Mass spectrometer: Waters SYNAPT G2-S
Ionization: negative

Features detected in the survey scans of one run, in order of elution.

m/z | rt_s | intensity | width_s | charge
319.889 | 842 | 2.1e3 | 4 | -
208.870 | 842 | 1.9e3 | 4 | -
538.803 | 842 | 1.8e3 | 4 | -
158.979 | 842 | 1.7e3 | 8 | -
206.874 | 842 | 1.6e3 | 4 | -
189.932 | 842 | 1.6e3 | 4 | -
390.873 | 842 | 1.5e3 | 6 | -
458.860 | 842 | 1.4e3 | 8 | -
470.816 | 842 | 1.4e3 | 6 | -
452.843 | 842 | 1.4e3 | 6 | -
194.924 | 842 | 1.4e3 | 5 | -
520.831 | 842 | 1.4e3 | 5 | -
102.934 | 842 | 1.4e3 | 5 | -
278.896 | 842 | 1.4e3 | 4 | -
314.859 | 842 | 1.3e3 | 5 | -
472.811 | 842 | 1.2e3 | 5 | -
224.865 | 842 | 9.5e2 | 3 | -
254.840 | 842 | 9.3e2 | 4 | -
278.875 | 842 | 8.7e2 | 6 | -
222.869 | 842 | 8.6e2 | 4 | -
348.827 | 842 | 8.2e2 | 4 | -
392.869 | 842 | 7.6e2 | 7 | -
275.899 | 842 | 7.4e2 | 4 | -
476.835 | 842 | 6.7e2 | 10 | -
544.821 | 842 | 6.6e2 | 10 | -
542.779 | 842 | 6.0e2 | 4 | -
510.807 | 842 | 5.8e2 | 7 | -
280.893 | 842 | 5.7e2 | 5 | -
480.808 | 842 | 5.6e2 | 5 | -
488.787 | 842 | 5.3e2 | 7 | -
104.929 | 842 | 5.0e2 | 7 | -
345.834 | 842 | 4.9e2 | 5 | -
148.919 | 842 | 4.8e2 | 8 | -
578.796 | 842 | 4.5e2 | 7 | -
582.795 | 842 | 4.3e2 | 5 | -
236.884 | 842 | 4.1e2 | 4 | -
434.805 | 842 | 3.8e2 | 4 | -
354.859 | 842 | 3.8e2 | 9 | -
288.937 | 843 | 2.5e3 | 8 | -
342.836 | 843 | 1.1e3 | 4 | -
588.818 | 843 | 1.0e3 | 6 | -
394.850 | 843 | 8.9e2 | 9 | -
526.848 | 843 | 6.9e2 | 8 | -
280.858 | 843 | 6.1e2 | 8 | -
590.814 | 843 | 5.9e2 | 8 | -
524.807 | 843 | 5.7e2 | 11 | -
656.806 | 843 | 4.6e2 | 6 | -
610.769 | 843 | 4.2e2 | 5 | -
464.834 | 843 | 4.1e2 | 9 | -
564.755 | 843 | 4.0e2 | 4 | -
146.961 | 844 | 3.6e3 | 16 | -
440.888 | 844 | 2.4e3 | 8 | -
320.886 | 844 | 2.0e3 | 7 | -
434.870 | 844 | 1.8e3 | 9 | -
372.902 | 844 | 1.6e3 | 7 | -
502.859 | 844 | 1.4e3 | 5 | -
570.845 | 844 | 1.1e3 | 6 | -
308.907 | 844 | 9.5e2 | 7 | -
462.837 | 844 | 7.4e2 | 13 | -
178.949 | 844 | 6.8e2 | 6 | -
276.897 | 844 | 6.6e2 | 5 | -
102.949 | 844 | 6.0e2 | 10 | -
226.966 | 844 | 5.4e2 | 11 | -
86.977 | 844 | 4.5e2 | 11 | -
290.934 | 844 | 4.3e2 | 5 | -
310.860 | 844 | 3.9e2 | 9 | -
324.863 | 845 | 1.6e3 | 8 | -
392.849 | 845 | 1.4e3 | 10 | -
308.890 | 845 | 1.2e3 | 6 | -
508.875 | 845 | 1.1e3 | 8 | -
102.971 | 845 | 9.2e2 | 8 | -
506.833 | 845 | 7.2e2 | 4 | -
456.858 | 845 | 5.7e2 | 5 | -
294.886 | 845 | 5.3e2 | 13 | -
278.914 | 845 | 5.1e2 | 13 | -
218.983 | 845 | 4.4e2 | 7 | -
118.966 | 845 | 4.4e2 | 20 | -
586.821 | 845 | 4.2e2 | 6 | -
590.791 | 845 | 4.2e2 | 6 | -
276.918 | 845 | 3.8e2 | 8 | -
444.865 | 847 | 1.2e3 | 10 | -
512.853 | 847 | 1.2e3 | 10 | -
576.862 | 847 | 9.4e2 | 8 | -
376.877 | 847 | 8.8e2 | 11 | -
580.839 | 847 | 8.4e2 | 6 | -
382.895 | 847 | 5.9e2 | 19 | -
208.961 | 847 | 4.2e2 | 36 | -
178.933 | 847 | 4.1e2 | 37 | -
378.918 | 848 | 2.1e3 | 21 | 1
514.892 | 848 | 9.1e2 | 19 | -
582.879 | 848 | 7.2e2 | 15 | -
492.807 | 848 | 4.8e2 | 7 | -
360.912 | 849 | 5.5e2 | 17 | -
650.866 | 849 | 4.2e2 | 5 | -
291.883 | 849 | 3.8e2 | 19 | -
292.926 | 850 | 6.9e2 | 17 | -
446.905 | 853 | 1.1e3 | 20 | -
450.882 | 853 | 1.1e3 | 19 | -
132.868 | 853 | 5.3e2 | 18 | -
134.866 | 853 | 4.7e2 | 26 | -
254.918 | 854 | 4.7e2 | 10 | -
384.934 | 855 | 1.3e3 | 20 | -
518.869 | 855 | 9.6e2 | 14 | -
520.908 | 855 | 6.2e2 | 21 | -
452.922 | 856 | 9.6e2 | 23 | -
339.867 | 856 | 9.0e2 | 25 | -
588.896 | 856 | 4.5e2 | 24 | -
586.856 | 856 | 4.2e2 | 18 | -
588.901 | 859 | 4.5e2 | 9 | -
476.844 | 863 | 4.2e2 | 39 | -
340.870 | 864 | 3.8e2 | 7 | -
612.784 | 870 | 6.3e2 | 22 | 1
480.786 | 871 | 4.9e2 | 34 | -
444.867 | 872 | 4.9e2 | 11 | -
458.798 | 872 | 3.9e2 | 8 | -
476.775 | 873 | 5.5e2 | 27 | -
472.832 | 874 | 5.8e2 | 7 | -
400.865 | 875 | 4.2e2 | 38 | -
480.789 | 878 | 3.9e2 | 13 | -
192.910 | 880 | 5.9e2 | 24 | -
167.912 | 882 | 4.6e2 | 6 | -
566.779 | 884 | 5.3e2 | 23 | -
196.903 | 887 | 6.3e2 | 3 | -
196.907 | 891 | 5.0e2 | 5 | -
